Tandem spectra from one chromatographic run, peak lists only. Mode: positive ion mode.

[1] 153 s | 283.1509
	85.1147:28%
	109.0659:35%
	114.9436:38%
	124.1135:48%
	153.0868:28%
	173.1315:36%
	175.1015:54%
	181.1504:35%
	210.1224:23%
	219.1179:42%
	224.9979:25%
	227.7615:32%
	240.1170:36%
	251.0901:36%
	265.1495:27%
	266.1507:29%
	275.1240:25%
	283.1531:100%

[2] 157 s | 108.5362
	87.0024:97%
	95.0097:98%
	98.0132:100%
	104.0388:95%

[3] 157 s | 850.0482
	121.0651:27%
	183.1491:38%
	233.0995:41%
	243.9332:27%
	359.9417:27%
	404.7758:33%
	417.0538:25%
	461.0467:27%
	466.9688:33%
	472.9459:32%
	537.2659:29%
	630.5685:28%
	655.9935:27%
	660.1547:25%
	750.2197:29%
	807.9943:100%
	809.0139:35%
	810.0125:32%

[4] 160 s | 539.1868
	116.0674:44%
	167.0651:47%
	175.0343:40%
	181.0542:49%
	241.0947:55%
	247.9268:33%
	282.9943:36%
	288.1204:52%
	377.0518:56%
	377.0905:38%
	377.2487:45%
	383.8878:38%
	412.3139:33%
	424.9712:38%
	441.3459:40%
	445.0957:33%
	479.0964:38%
	539.1837:100%

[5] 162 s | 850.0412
	167.0829:28%
	175.9838:24%
	279.2278:24%
	343.9625:29%
	358.9204:21%
	365.0778:25%
	543.9587:38%
	549.1621:35%
	560.5657:21%
	581.7200:21%
	593.1774:31%
	597.6059:28%
	607.0707:25%
	690.9417:23%
	711.6298:23%
	807.2427:21%
	807.9969:100%
	814.8685:26%

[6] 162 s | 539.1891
	96.0921:29%
	142.1001:30%
	167.0701:37%
	168.0814:33%
	181.0522:32%
	231.0373:29%
	271.1193:40%
	282.1587:34%
	289.1131:35%
	306.0587:31%
	323.0865:41%
	364.1213:35%
	424.9791:30%
	463.0081:31%
	484.3404:29%
	498.4989:45%
	505.1921:37%
	539.1926:100%

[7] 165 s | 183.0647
	83.9522:34%
	95.0465:75%
	97.9674:45%
	113.9674:29%
	120.0893:44%
	123.0403:75%
	124.0470:33%
	125.0564:31%
	131.9766:61%
	140.0491:35%
	141.9600:85%
	155.0774:35%
	156.0699:30%
	159.9712:100%
	160.0561:46%
	165.0898:34%
	173.0713:54%
	183.0669:56%

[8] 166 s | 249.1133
	131.0852:23%
	143.0496:21%
	159.0793:18%
	170.0692:19%
	173.0611:24%
	175.0673:26%
	179.0216:31%
	187.0703:22%
	188.0836:26%
	195.1388:19%
	203.0341:26%
	205.0844:24%
	206.0820:20%
	221.1382:35%
	231.1189:19%
	233.2696:21%
	247.0479:18%
	249.1159:100%

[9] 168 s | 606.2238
	140.0672:68%
	226.0727:51%
	232.9965:49%
	249.1019:61%
	265.1172:72%
	273.1132:60%
	301.9861:72%
	307.0960:59%
	323.0902:40%
	324.0951:60%
	365.1351:43%
	405.0361:50%
	524.6697:60%
	541.1899:60%
	561.4229:44%
	594.2383:48%
	602.8416:100%
	606.2302:64%

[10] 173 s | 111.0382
	74.9371:62%
	93.0686:54%
	97.0298:65%
	99.0117:21%
	100.0331:100%
	102.0332:65%
	108.0263:80%

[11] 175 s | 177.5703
	111.0809:100%
	111.9708:21%
	112.0854:27%
	113.9654:20%
	115.0097:13%
	122.0910:24%
	129.0269:28%
	134.0493:19%
	135.9433:21%
	141.0949:21%
	141.9534:13%
	152.0630:19%
	155.0114:8%
	157.0526:23%
	159.1271:9%
	159.9708:16%
	166.0622:27%
	175.1016:25%

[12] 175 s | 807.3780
	147.1033:17%
	227.0692:16%
	251.1009:34%
	269.1172:41%
	311.1540:15%
	354.1748:39%
	373.1864:16%
	379.1934:16%
	423.1559:18%
	446.2263:18%
	461.1283:16%
	463.2929:17%
	520.0176:16%
	540.2703:19%
	549.1876:18%
	551.2382:100%
	552.2357:42%
	579.2396:15%

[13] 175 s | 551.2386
	111.0744:54%
	215.9983:45%
	251.1133:82%
	269.1156:53%
	279.1353:45%
	280.1390:42%
	287.1255:100%
	294.1716:64%
	307.1206:50%
	311.1365:46%
	315.1078:47%
	336.1657:42%
	337.1427:72%
	379.1870:41%
	423.1742:42%
	472.6569:42%
	548.3307:45%
	551.2350:60%

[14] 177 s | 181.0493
	93.0321:35%
	97.9680:30%
	123.0439:30%
	127.1100:24%
	135.0753:27%
	139.0315:39%
	139.9778:34%
	141.9532:9%
	153.1827:4%
	156.1369:40%
	157.9789:54%
	158.9790:21%
	159.9731:39%
	160.1567:6%
	175.9099:4%
	181.0519:100%

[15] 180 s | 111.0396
	78.0035:33%
	83.9578:19%
	87.0019:51%
	88.0222:100%
	92.9420:37%
	96.0097:74%
	99.0143:96%
	99.0928:6%
	105.0144:42%

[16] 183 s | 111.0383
	87.0013:100%
	91.0259:33%
	96.0064:13%
	97.0294:82%
	99.0124:80%
	100.0350:93%

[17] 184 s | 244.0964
	97.1034:32%
	103.0942:35%
	111.0807:33%
	125.0999:64%
	143.1092:32%
	145.0515:29%
	169.0701:38%
	173.0349:29%
	183.0579:32%
	187.0492:32%
	189.1152:37%
	192.1293:29%
	201.1776:30%
	217.0748:42%
	227.1277:44%
	227.1600:42%
	229.0897:29%
	244.0969:100%

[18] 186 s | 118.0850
	118.0856:100%
	118.1671:8%

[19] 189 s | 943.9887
	162.0226:23%
	207.1420:22%
	244.1413:25%
	312.1294:22%
	316.1212:26%
	347.1627:21%
	348.1598:46%
	363.1433:22%
	365.1724:53%
	366.1708:21%
	394.0061:25%
	482.0770:23%
	492.1062:20%
	495.1006:20%
	603.1961:37%
	605.2355:20%
	734.2275:23%
	943.9878:100%

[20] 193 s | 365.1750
	99.0789:100%
	130.0449:48%
	133.1004:61%
	139.0480:54%
	161.0562:52%
	162.0212:70%
	167.0727:60%
	171.1312:63%
	179.0497:52%
	185.1806:83%
	215.0264:52%
	228.0617:52%
	309.1723:58%
	327.1585:49%
	327.2376:93%
	350.1360:58%
	354.6737:64%
	365.1773:92%

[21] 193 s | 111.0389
	91.0297:100%
	99.0145:73%
	111.0387:71%

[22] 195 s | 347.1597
	97.0611:41%
	109.0992:48%
	123.1167:53%
	145.0538:37%
	162.0340:66%
	169.0830:36%
	169.1217:42%
	179.0485:100%
	181.0488:36%
	213.0488:56%
	243.1423:40%
	244.1352:35%
	245.0555:40%
	283.0745:40%
	300.1822:66%
	311.1293:58%
	338.6742:39%
	347.1621:67%

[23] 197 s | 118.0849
	99.0453:14%
	118.0858:100%

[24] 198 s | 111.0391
	79.0163:72%
	88.0241:68%
	93.0724:67%
	97.0278:74%
	98.9049:26%
	99.0156:100%
	102.0311:63%

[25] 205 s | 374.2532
	85.0295:12%
	98.0684:9%
	99.0789:8%
	107.0886:8%
	109.1033:8%
	111.0806:7%
	135.1147:12%
	147.0767:7%
	171.1372:8%
	172.1390:8%
	195.1353:17%
	204.1269:7%
	279.1648:7%
	297.1717:7%
	297.2274:9%
	298.1758:7%
	300.0857:7%
	374.2537:100%

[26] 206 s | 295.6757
	83.0844:19%
	95.0466:21%
	109.0618:20%
	116.0138:40%
	118.0007:20%
	135.0800:20%
	146.0173:21%
	162.0237:43%
	163.1137:20%
	170.1263:25%
	179.0487:100%
	191.1495:19%
	195.1249:20%
	217.1918:19%
	225.0009:21%
	251.1234:19%
	254.1471:23%
	295.6758:31%

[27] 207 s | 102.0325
	79.0162:53%
	88.0212:100%
	97.0248:61%
	97.8933:26%
	99.0473:61%

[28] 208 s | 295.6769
	91.0506:84%
	123.1167:60%
	133.0958:65%
	155.1921:64%
	162.0191:58%
	166.1234:58%
	224.1281:60%
	238.1129:60%
	241.1594:65%
	249.1427:58%
	258.1815:59%
	259.1581:69%
	277.1499:100%
	278.1594:58%
	279.1183:64%
	281.2546:66%
	287.6886:75%
	295.6769:67%

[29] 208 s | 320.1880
	87.0272:59%
	99.0770:100%
	143.1043:84%
	145.0634:69%
	157.0849:72%
	162.0230:87%
	179.0509:87%
	196.1314:81%
	199.1749:91%
	204.1233:76%
	235.0797:63%
	237.1629:60%
	258.1400:75%
	267.1863:88%
	301.1887:93%
	303.1895:82%
	304.1906:62%
	320.1911:47%

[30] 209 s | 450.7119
	104.1072:74%
	114.0906:35%
	117.0654:34%
	132.0955:47%
	133.0866:40%
	174.0955:45%
	179.0589:38%
	184.0722:100%
	187.1107:36%
	227.0871:39%
	233.1531:40%
	249.1553:44%
	278.1461:37%
	376.6928:45%
	391.2057:36%
	417.6795:36%
	448.2297:39%
	450.7075:98%

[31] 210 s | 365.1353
	93.9779:20%
	112.0360:23%
	126.0723:19%
	167.0702:26%
	179.0509:12%
	179.1414:26%
	187.1171:22%
	234.1601:15%
	249.1427:24%
	279.1051:21%
	293.1325:16%
	293.2108:14%
	307.0787:27%
	309.1653:19%
	311.2100:12%
	313.1101:18%
	340.1868:22%
	365.1337:100%

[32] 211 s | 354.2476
	88.0707:40%
	103.0763:100%
	109.0286:52%
	137.0976:57%
	161.1319:50%
	173.1277:59%
	175.1042:61%
	177.1065:48%
	179.1068:51%
	191.1330:54%
	292.9045:43%
	293.1802:48%
	295.1270:50%
	298.9161:50%
	308.2573:41%
	310.0293:43%
	340.9315:43%
	354.2486:65%

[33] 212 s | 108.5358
	79.0162:44%
	86.9994:53%
	98.5109:100%
	98.8969:16%

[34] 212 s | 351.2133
	102.0592:54%
	123.1123:59%
	135.1146:45%
	141.1255:47%
	166.1156:59%
	167.0727:43%
	193.1179:65%
	203.0652:48%
	203.1247:55%
	207.0562:62%
	230.0895:52%
	235.0897:100%
	277.1060:45%
	316.1212:42%
	334.2583:56%
	340.1609:64%
	349.1805:47%
	351.2116:76%

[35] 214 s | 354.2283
	104.1098:16%
	119.0828:26%
	123.0725:24%
	135.0869:30%
	173.1210:18%
	179.0401:18%
	184.0703:18%
	186.0797:21%
	190.1201:26%
	193.1199:41%
	211.1235:29%
	211.1437:18%
	222.8976:18%
	260.2040:16%
	303.1720:18%
	325.0081:20%
	335.2475:17%
	354.2268:100%

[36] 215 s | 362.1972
	85.0249:21%
	87.0328:24%
	99.0789:22%
	105.0348:25%
	122.0257:91%
	123.0307:21%
	123.0836:32%
	124.0825:25%
	141.0906:77%
	163.0740:100%
	179.0908:21%
	223.1666:24%
	271.1750:22%
	300.8921:26%
	308.1909:27%
	309.1967:22%
	329.1391:31%
	362.1970:37%

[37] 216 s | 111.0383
	83.0857:76%
	87.0013:100%
	87.8693:23%
	88.0054:100%
	96.0045:10%
	99.0117:100%

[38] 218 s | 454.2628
	98.9840:46%
	111.0785:53%
	115.0800:61%
	140.0663:42%
	173.0779:80%
	189.0145:48%
	199.1047:55%
	217.1088:61%
	226.1026:43%
	226.1414:63%
	262.1413:53%
	358.9883:52%
	361.8074:63%
	408.2108:45%
	419.3142:43%
	451.2734:45%
	452.1818:51%
	454.2598:100%

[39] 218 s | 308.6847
	77.0251:62%
	93.0685:56%
	116.0184:61%
	141.0925:79%
	144.0081:92%
	144.1001:58%
	153.0893:55%
	179.0450:85%
	183.1061:76%
	211.1554:55%
	212.1676:71%
	244.1569:55%
	249.1709:58%
	267.1635:58%
	293.1801:64%
	300.6989:63%
	307.1564:100%
	308.6831:55%

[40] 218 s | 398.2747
	103.0749:48%
	133.0854:41%
	164.0825:58%
	167.0367:57%
	204.1375:50%
	235.1711:58%
	258.1144:49%
	263.2109:41%
	281.2212:58%
	329.1571:50%
	330.1063:49%
	330.9231:48%
	334.1784:63%
	359.3839:41%
	379.3132:44%
	392.9769:42%
	396.2506:48%
	398.2708:100%

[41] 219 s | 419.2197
	123.0836:34%
	135.0939:26%
	144.0142:27%
	145.0634:30%
	179.0503:100%
	181.0594:30%
	240.8045:28%
	241.1810:26%
	297.1555:29%
	308.6796:30%
	309.0814:24%
	331.1726:26%
	331.1980:27%
	367.6615:29%
	386.1905:33%
	399.2200:25%
	404.2043:42%
	419.2188:62%

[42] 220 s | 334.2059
	105.0327:42%
	125.0476:29%
	137.0557:43%
	144.0166:28%
	145.1041:36%
	149.0605:100%
	150.0650:38%
	162.0246:74%
	195.1749:37%
	213.1764:32%
	214.1848:36%
	265.0492:32%
	274.1753:39%
	298.2050:42%
	307.2180:45%
	317.3134:46%
	331.2197:30%
	334.2098:42%

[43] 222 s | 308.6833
	76.0203:21%
	95.0850:17%
	99.0809:17%
	111.1184:18%
	116.0136:37%
	153.1311:18%
	162.0203:69%
	162.1105:45%
	165.1026:21%
	176.1237:17%
	179.0502:44%
	181.0809:19%
	220.1637:17%
	244.1507:17%
	249.0674:18%
	286.1935:23%
	301.1820:18%
	307.1627:100%

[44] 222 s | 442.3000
	85.0616:27%
	113.0588:30%
	135.1216:27%
	162.0213:86%
	169.1036:27%
	170.1133:29%
	179.0467:70%
	187.1416:30%
	193.1224:30%
	235.1631:40%
	247.1730:26%
	279.1349:27%
	307.1901:35%
	333.1907:31%
	335.1676:31%
	375.1088:31%
	427.2293:27%
	442.3019:100%

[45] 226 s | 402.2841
	85.0277:8%
	91.0527:7%
	93.0666:6%
	99.0829:8%
	107.0800:8%
	137.0976:8%
	137.1325:12%
	141.1256:7%
	159.1145:8%
	200.1468:8%
	225.1322:8%
	351.1820:7%
	352.1549:9%
	383.1429:8%
	386.2126:8%
	391.1310:7%
	400.2688:20%
	402.2853:100%

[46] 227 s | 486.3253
	103.0739:23%
	129.0899:30%
	133.0889:25%
	147.1008:22%
	165.1307:26%
	222.1653:29%
	257.9962:30%
	305.0754:30%
	314.0887:34%
	357.1602:26%
	417.2652:37%
	421.0502:24%
	422.9000:25%
	469.2959:23%
	469.3261:24%
	471.7106:33%
	479.1354:27%
	486.3274:100%

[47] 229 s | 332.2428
	85.0267:15%
	115.0737:12%
	121.1046:13%
	145.0419:14%
	147.1129:14%
	149.0586:60%
	154.1315:15%
	167.0651:18%
	211.1670:12%
	213.0518:13%
	218.9268:12%
	224.0925:13%
	225.2217:13%
	250.9723:15%
	270.8806:12%
	271.1460:16%
	313.1805:13%
	332.2439:100%

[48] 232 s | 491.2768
	93.0686:53%
	99.0830:67%
	105.0817:56%
	130.0450:46%
	135.1125:59%
	162.0213:100%
	179.0468:90%
	179.1042:66%
	194.1239:53%
	225.0488:58%
	257.1892:48%
	261.0837:51%
	275.1936:57%
	292.1737:64%
	350.0693:48%
	458.2473:55%
	489.2761:90%
	491.2769:83%

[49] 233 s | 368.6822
	101.0595:36%
	104.1052:78%
	107.0841:43%
	117.0955:40%
	125.0188:53%
	145.0562:41%
	162.0203:100%
	179.0540:64%
	184.0715:68%
	185.0724:40%
	223.0996:34%
	280.1640:44%
	301.2129:47%
	317.1613:55%
	333.1908:35%
	352.1774:42%
	360.6853:34%
	368.6808:44%

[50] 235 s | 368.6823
	101.0696:47%
	104.1089:84%
	116.0203:50%
	133.0981:54%
	135.1170:57%
	143.0473:61%
	145.0634:58%
	155.0122:73%
	155.1005:57%
	169.1114:49%
	184.0716:100%
	255.2195:57%
	258.1125:50%
	260.0823:61%
	280.1659:56%
	318.1675:60%
	360.6778:49%
	368.6873:91%

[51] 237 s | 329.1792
	99.0770:47%
	122.0256:68%
	141.0879:44%
	148.9147:41%
	149.0568:44%
	184.0748:100%
	209.1183:66%
	210.1226:47%
	219.1240:41%
	244.8658:43%
	271.1294:61%
	277.1790:74%
	295.1926:42%
	296.1921:59%
	297.1988:59%
	308.1596:45%
	320.1813:58%
	321.6877:44%

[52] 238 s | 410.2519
	91.8815:28%
	113.9866:41%
	123.1190:38%
	124.0804:35%
	129.0652:38%
	171.1157:38%
	172.1183:30%
	181.1238:30%
	213.1203:23%
	231.1191:26%
	271.0966:29%
	273.1987:21%
	277.1459:38%
	285.1621:41%
	349.1845:23%
	350.8991:20%
	408.2753:23%
	410.2558:100%

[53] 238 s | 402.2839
	99.0770:31%
	104.0795:31%
	141.0926:41%
	147.0985:46%
	163.1469:38%
	181.1612:38%
	205.1614:28%
	209.1239:32%
	221.1088:29%
	235.1103:29%
	331.1837:28%
	339.1354:31%
	365.2225:31%
	380.9684:31%
	383.2105:29%
	387.2291:29%
	400.2736:28%
	402.2789:100%

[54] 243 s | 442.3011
	103.0754:13%
	129.0924:19%
	130.0473:14%
	131.0831:13%
	147.1009:40%
	191.1221:15%
	210.1111:13%
	213.0808:16%
	216.0714:19%
	275.1210:16%
	315.1043:16%
	327.1300:16%
	329.1213:14%
	329.1501:18%
	390.9936:14%
	402.9666:13%
	409.2279:13%
	442.3051:100%

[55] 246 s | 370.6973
	95.0894:17%
	99.0851:15%
	104.1066:100%
	149.1307:15%
	151.1133:14%
	162.0218:39%
	175.1542:17%
	179.0480:16%
	180.0578:15%
	184.0722:96%
	273.1757:18%
	282.1776:39%
	291.2060:19%
	309.2039:15%
	340.6783:16%
	361.7092:16%
	362.6958:27%
	370.7001:72%

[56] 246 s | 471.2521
	118.0159:46%
	139.1078:83%
	143.1092:52%
	144.1049:44%
	169.0959:40%
	175.1463:41%
	177.1228:76%
	191.1056:38%
	196.1426:43%
	275.1983:100%
	277.2154:39%
	309.1549:40%
	310.1414:48%
	357.1340:39%
	391.2805:42%
	400.2297:42%
	429.0050:42%
	471.2513:44%

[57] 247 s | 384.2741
	121.0302:16%
	157.0525:17%
	162.0231:17%
	163.1472:21%
	183.1170:25%
	184.0745:31%
	205.1613:17%
	212.1329:17%
	217.1187:16%
	293.1768:21%
	294.1715:17%
	323.0975:18%
	323.1797:19%
	331.1257:18%
	351.2119:17%
	373.7021:23%
	381.6929:19%
	384.2717:100%

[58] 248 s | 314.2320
	93.0686:23%
	110.1044:50%
	130.0699:42%
	134.1022:38%
	147.0792:39%
	149.0576:100%
	150.0595:28%
	157.0494:42%
	209.1468:4%
	212.1991:73%
	251.1644:29%
	255.1592:29%
	257.2274:47%
	279.2214:28%
	281.1747:28%
	295.1850:34%

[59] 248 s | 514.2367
	119.0873:38%
	130.0495:37%
	135.0824:43%
	139.1137:39%
	146.0876:39%
	173.0777:37%
	179.0468:41%
	179.0669:41%
	219.0780:76%
	220.0872:49%
	243.1671:40%
	245.0959:36%
	262.1414:47%
	342.2027:40%
	468.1684:39%
	497.2083:100%
	497.3238:56%
	508.5042:37%

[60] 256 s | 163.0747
	105.0319:100%
	116.0182:44%
	116.0760:44%
	145.9459:24%
	163.0786:75%

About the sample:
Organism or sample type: Homo sapiens
MS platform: maXis
Study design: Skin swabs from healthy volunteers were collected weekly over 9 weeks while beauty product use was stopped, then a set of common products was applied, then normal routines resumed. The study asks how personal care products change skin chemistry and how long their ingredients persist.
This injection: time: week 8; treatment: personal products resumed; clinical group: healthy; method: C18 positive ESI, maXis Q-TOF; material: skin swab, Armpit
Project: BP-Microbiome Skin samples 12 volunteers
